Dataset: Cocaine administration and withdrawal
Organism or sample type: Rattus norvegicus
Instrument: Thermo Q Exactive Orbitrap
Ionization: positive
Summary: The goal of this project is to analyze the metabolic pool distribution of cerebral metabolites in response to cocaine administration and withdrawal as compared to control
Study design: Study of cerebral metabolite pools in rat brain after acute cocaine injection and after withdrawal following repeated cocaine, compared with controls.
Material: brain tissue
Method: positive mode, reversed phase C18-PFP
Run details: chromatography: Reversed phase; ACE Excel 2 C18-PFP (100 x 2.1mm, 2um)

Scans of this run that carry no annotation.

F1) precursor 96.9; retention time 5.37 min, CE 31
strong (>30%): 69.1 55.1
medium (5-30%): 79.2

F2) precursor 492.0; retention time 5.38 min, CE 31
strong (>30%): 483.2 475.2 474.3 473.3 459.2 458.5 431.4 427.0 419.3 381.2
medium (5-30%): 492.4 472.5 468.7 461.4 460.3 447.6 446.5 445.1 432.1 423.0 415.0 394.2 393.2 347.4 328.7 287.1 253.9 232.2

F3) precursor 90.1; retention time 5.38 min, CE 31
strong (>30%): 72.0 62.1 61.3
weak (<5%): 90.1 73.3 60.0 58.1 57.2

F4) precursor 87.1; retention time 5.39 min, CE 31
strong (>30%): 69.1 55.1
medium (5-30%): 57.2
weak (<5%): 87.2 59.2

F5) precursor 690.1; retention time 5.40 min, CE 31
strong (>30%): 545.4
medium (5-30%): 672.6 671.7 671.0 658.7 657.6 548.4 547.4 546.4
weak (<5%): 659.7 656.6 645.1 628.7 615.2 613.6 604.7 603.5 602.6 601.5 519.3 501.3 457.4 401.3 383.4 369.6 362.7 319.2 308.3

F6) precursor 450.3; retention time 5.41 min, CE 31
strong (>30%): 432.9
medium (5-30%): 361.0 289.1 288.4 216.7 145.1
weak (<5%): 360.1 215.8 144.5

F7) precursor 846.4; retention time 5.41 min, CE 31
strong (>30%): 829.6 601.5 575.5 573.5 549.5 547.5
medium (5-30%): 811.6
weak (<5%): 827.7 826.9 814.7 813.7 812.8 799.3 603.4 577.6 563.4 435.3 339.3 319.4 313.3 311.4 285.3 263.2

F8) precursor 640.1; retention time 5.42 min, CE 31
strong (>30%): 554.4 553.4 513.3 375.3
medium (5-30%): 621.4 620.4 607.3 606.5 583.3 582.3 567.3 555.5 514.4 419.3 391.3 376.2 347.2 331.0 315.3 303.2 301.3 287.2 271.2 243.1 199.1
weak (<5%): 578.9 357.3 227.1

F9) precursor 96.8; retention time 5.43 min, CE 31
strong (>30%): 97.1 79.0 54.9
medium (5-30%): 69.1 68.2

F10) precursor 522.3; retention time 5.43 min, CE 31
strong (>30%): 505.0 289.0
medium (5-30%): 504.4 433.0 361.1 288.4 216.8
weak (<5%): 503.3 432.4 391.3 360.4 215.9 145.0

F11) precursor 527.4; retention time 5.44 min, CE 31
strong (>30%): 527.5 509.4 508.6 481.2
medium (5-30%): 510.3 506.2 503.8 500.2 495.1 494.4 493.2 485.3 482.4 473.1 465.2 456.4 437.6 395.8 386.9 375.1 338.8 327.3 317.8 315.3 289.9 287.0 263.3 250.4

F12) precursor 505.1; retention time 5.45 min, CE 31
strong (>30%): 505.4 487.7 487.0 473.2 472.4 445.0
medium (5-30%): 492.6 488.6 478.6 475.5 474.6 459.9 456.0 455.4 443.6 437.3 424.1 379.3 378.7 369.0 363.4 344.9 337.3 329.1 317.2 305.0 248.4 219.3

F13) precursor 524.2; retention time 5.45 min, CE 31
strong (>30%): 506.0
medium (5-30%): 505.3 433.9 362.0 289.9 288.9 216.7
weak (<5%): 507.1 432.9 431.9 360.9 217.8 215.5

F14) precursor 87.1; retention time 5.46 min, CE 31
strong (>30%): 69.1 55.1
medium (5-30%): 57.2
weak (<5%): 87.1 59.0

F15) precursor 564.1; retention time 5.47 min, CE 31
strong (>30%): 547.5 546.4 545.6 544.7 532.4 531.6 530.0 527.6 517.3 503.2 237.2
medium (5-30%): 541.5 537.5 533.4 530.6 508.4 505.5 501.2 461.3 425.3 421.6 407.6 387.3 385.3 359.1 337.1 309.5 293.0

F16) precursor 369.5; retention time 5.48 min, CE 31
strong (>30%): 287.3 273.3 259.3 257.2 243.3 233.3 229.3 215.1 203.2 189.2 175.2 161.2 149.2 147.2 135.1
medium (5-30%): 313.4 271.3 258.4 247.2 245.3 231.3 219.2 217.2 205.3 201.3 187.3 163.2 133.2

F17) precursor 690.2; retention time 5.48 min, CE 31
strong (>30%): 672.4 671.5 657.6
medium (5-30%): 673.3 670.8 659.2 658.6 656.9 646.5 645.5 644.9 636.4 630.6 628.0 604.7 603.8 602.6 587.4 559.6 549.5 548.6 545.4 503.1 455.0 443.5 357.2 321.3 319.2

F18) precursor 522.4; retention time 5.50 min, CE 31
strong (>30%): 505.1 504.5 289.0
medium (5-30%): 433.0 361.1 216.7 184.1
weak (<5%): 522.7 489.3 432.4 360.3 359.2 288.2 215.5 145.1

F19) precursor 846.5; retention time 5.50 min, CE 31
strong (>30%): 829.5 601.5 575.6 573.5 549.5 547.4
medium (5-30%): 811.8 574.9
weak (<5%): 827.6 826.8 811.1 731.4 603.5 577.5 563.5 499.4 339.4 319.4 313.4 311.3 285.3 263.1

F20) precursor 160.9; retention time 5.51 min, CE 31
strong (>30%): 129.0
medium (5-30%): 143.0 142.0 133.2 128.1 117.1
weak (<5%): 144.1 132.0 130.1 125.1 119.1 118.1 116.0 115.1 114.3 105.2 101.2 100.2 86.3

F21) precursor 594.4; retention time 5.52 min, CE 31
strong (>30%): 577.0 289.0
medium (5-30%): 505.3 504.6 432.9 360.8 288.2 216.8
weak (<5%): 562.3 561.5 431.9 360.0 215.8

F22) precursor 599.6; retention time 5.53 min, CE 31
strong (>30%): 599.6 582.2 581.1
medium (5-30%): 586.5 563.3 561.7 548.9 545.6 534.7 527.4 487.4 434.6 415.4 410.1 409.3 371.3 362.6 343.3 339.7 295.2 292.0 288.9 264.9 261.3 254.1 229.4 228.5 221.2

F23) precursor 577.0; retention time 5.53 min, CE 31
strong (>30%): 575.4
medium (5-30%): 559.7 557.4 545.3 520.4
weak (<5%): 577.4 561.8 558.3 553.1 550.0 549.1 544.3 543.5 534.8 517.2 513.6 461.1 425.4 393.2 388.1 365.1 319.4 265.3 263.3 247.4 239.3 237.3 235.3

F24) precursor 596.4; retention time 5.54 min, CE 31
strong (>30%): 578.1 577.5 289.0
medium (5-30%): 506.2 505.6 433.9 433.0 361.9 360.9 290.0 288.4 216.7
weak (<5%): 579.1 504.5 432.3 359.6 290.9 217.7

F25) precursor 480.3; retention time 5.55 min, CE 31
strong (>30%): 462.1 339.4
medium (5-30%): 447.1 419.1
weak (<5%): 449.4 448.7 429.0 415.2 308.5 301.5 265.4

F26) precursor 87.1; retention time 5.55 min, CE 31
strong (>30%): 69.1 55.1
medium (5-30%): 57.1
weak (<5%): 87.1

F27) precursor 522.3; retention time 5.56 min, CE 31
strong (>30%): 504.4
medium (5-30%): 505.2 289.1 184.2
weak (<5%): 522.6 490.3 489.3 461.0 432.9 360.8 217.0 216.1 177.0

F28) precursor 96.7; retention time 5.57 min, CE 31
strong (>30%): 69.2
medium (5-30%): 78.1

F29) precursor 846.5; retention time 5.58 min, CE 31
strong (>30%): 829.7 601.5 575.4 573.5 549.5 547.5
medium (5-30%): 829.0 811.7
weak (<5%): 827.9 814.3 813.2 603.6 577.5 339.5 313.4 263.3

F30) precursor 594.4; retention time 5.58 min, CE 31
strong (>30%): 577.0 289.1
medium (5-30%): 561.5 504.9 432.9 361.0 360.4 288.4 216.8
weak (<5%): 575.3 562.4 560.9 543.3 503.7 432.0 359.2 215.7

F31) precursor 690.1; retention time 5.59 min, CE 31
strong (>30%): 672.5 671.4 670.4 657.7 656.8 630.1 615.5 602.8 545.6
medium (5-30%): 675.1 673.5 658.7 645.7 644.4 643.3 641.7 632.0 628.8 626.5 616.4 614.5 603.7 548.6 487.3 407.1 321.4 320.3 319.2

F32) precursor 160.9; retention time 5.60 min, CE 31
strong (>30%): 129.0
medium (5-30%): 143.0 128.0 117.1
weak (<5%): 144.1 142.0 133.2 132.1 119.0 118.0 115.1 114.2 105.1 101.1

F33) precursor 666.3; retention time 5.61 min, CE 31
strong (>30%): 649.1 289.0
medium (5-30%): 648.4 647.4 577.0 576.1 504.9 433.0 432.3 431.4 360.9 360.3 288.3 216.8
weak (<5%): 651.2 635.5 634.7 633.5 621.4 620.4 609.5 605.7 603.6 504.0 485.5 399.2 385.2 215.9

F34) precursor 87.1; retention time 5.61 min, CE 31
strong (>30%): 69.2 55.1
medium (5-30%): 57.1
weak (<5%): 86.9 59.0

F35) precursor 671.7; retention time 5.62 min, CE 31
strong (>30%): 653.2 369.6 303.1
medium (5-30%): 671.4 655.1 652.1 649.8 640.7 639.8 628.8 611.5 599.6 585.8 542.2 507.2 437.2 433.6 395.3 388.1 367.2 363.1 337.4 322.5 309.1 290.7 290.0 229.2 200.2

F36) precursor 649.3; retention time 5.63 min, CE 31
strong (>30%): 647.1 642.2 639.0 632.7 631.7 630.5 617.3 616.4 608.5 603.6 589.5 587.6 575.6 570.5 511.2 423.2 393.4 373.5
medium (5-30%): 629.5 605.9 599.1 572.3 504.2 426.4 412.9 369.5 351.7 339.4

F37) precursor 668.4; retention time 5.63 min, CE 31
strong (>30%): 650.0 288.9
medium (5-30%): 649.0 578.1 577.1 505.8 504.8 434.0 433.0 361.8 360.9 290.0 216.9
weak (<5%): 432.1 431.3 359.8 217.8 216.2

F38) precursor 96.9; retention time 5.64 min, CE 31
strong (>30%): 69.1 55.1

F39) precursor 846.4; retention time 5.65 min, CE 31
strong (>30%): 829.5 601.5 575.5 573.5 549.4 547.4
medium (5-30%): 828.9 811.6
weak (<5%): 827.3 813.5 603.4 577.4 319.3 313.3 311.3 285.3 263.3 245.3

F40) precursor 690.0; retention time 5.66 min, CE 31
strong (>30%): 672.5 671.5 670.7 658.4 657.5 656.6 644.7 385.3 351.3 319.4
medium (5-30%): 688.1 659.4 645.6 629.4 627.2 625.6 615.6 614.7 602.8 602.1 545.4 543.4 527.6 384.6 383.4 344.2 321.3 320.3

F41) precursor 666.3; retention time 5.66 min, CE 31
strong (>30%): 649.1 648.5 433.0 360.9 289.1
medium (5-30%): 647.4 634.6 633.4 577.1 576.5 505.3 504.7 432.4 288.4 216.8 216.1
weak (<5%): 658.3 635.6 605.6 503.5 485.3 431.2 384.4 369.5 360.1 359.3 329.3 319.3

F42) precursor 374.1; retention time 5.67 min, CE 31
strong (>30%): 357.1 356.3 355.3 344.5 343.0 341.1 313.1 285.3
medium (5-30%): 360.3 358.6 347.2 345.3 342.0 339.3 331.2 323.4 318.4 315.2 312.2 311.2 303.2 299.1 289.1 288.0 259.2 245.5 189.2 131.0

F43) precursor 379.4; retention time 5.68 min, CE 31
strong (>30%): 360.9
medium (5-30%): 362.1 347.3 346.3 289.0 217.3 216.4 145.0
weak (<5%): 348.2 343.1 341.2 334.3 321.3 319.3 305.2 303.2 298.2 289.9 286.1 276.2 237.1 235.2 223.0 199.0 153.3 144.4 131.2 109.2

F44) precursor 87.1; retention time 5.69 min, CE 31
strong (>30%): 69.1 55.1
medium (5-30%): 57.2
weak (<5%): 87.1

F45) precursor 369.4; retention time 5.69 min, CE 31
strong (>30%): 287.3 273.3 259.3 257.2 243.2 233.2 229.2 215.2 203.3 189.2 175.2 161.1 149.2 147.1 135.1
medium (5-30%): 313.4 285.3 271.3 247.3 245.2 219.3 217.3 205.3 201.2 187.3 163.2 133.2 121.2

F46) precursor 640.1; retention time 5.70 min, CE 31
strong (>30%): 621.5 620.5 607.5 606.4 383.2 359.2 327.3
medium (5-30%): 630.6 624.2 610.5 608.4 594.8 593.1 579.8 576.4 564.4 553.6 545.3 541.4 521.6 514.8 493.6 437.1 413.4 396.6 299.4 274.5 184.1

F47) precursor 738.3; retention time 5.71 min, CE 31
strong (>30%): 721.1 505.0 433.0 288.9
medium (5-30%): 720.4 649.2 648.5 577.1 576.2 504.2 503.5 432.1 360.9 360.2
weak (<5%): 736.6 721.8 719.4 718.4 705.0 695.4 669.5 647.5 575.5 509.0 431.5 430.9 359.0 216.7

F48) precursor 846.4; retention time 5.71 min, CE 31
strong (>30%): 829.6 601.6 575.5 573.5 549.4 547.6
medium (5-30%): 811.6
weak (<5%): 828.9 827.8 826.9 814.6 813.4 731.6 603.5 577.4 563.4 551.3 545.5 517.5 499.6 339.5 319.3 313.4 311.3 285.4 263.4

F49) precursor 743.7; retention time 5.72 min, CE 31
strong (>30%): 726.5 725.5 724.7 707.3
medium (5-30%): 743.7 723.5 717.4 711.0 710.1 697.2 689.9 682.2 675.9 671.6 671.0 665.7 632.5 622.2 615.6 541.0 507.1 435.8 434.5 431.1 363.5 362.0 291.0 230.4

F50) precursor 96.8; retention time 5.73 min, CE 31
strong (>30%): 79.1 69.1 55.2
medium (5-30%): 92.9 80.1 51.1

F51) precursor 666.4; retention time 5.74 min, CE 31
strong (>30%): 649.3 648.6 647.6 634.6 633.6 631.1 623.7 619.9 609.5 605.6 604.7 603.7 505.2 485.3 383.4 360.4 288.9
medium (5-30%): 650.3 630.3 600.4 599.4 578.0 576.8 553.4 516.8 409.3 385.2 323.3
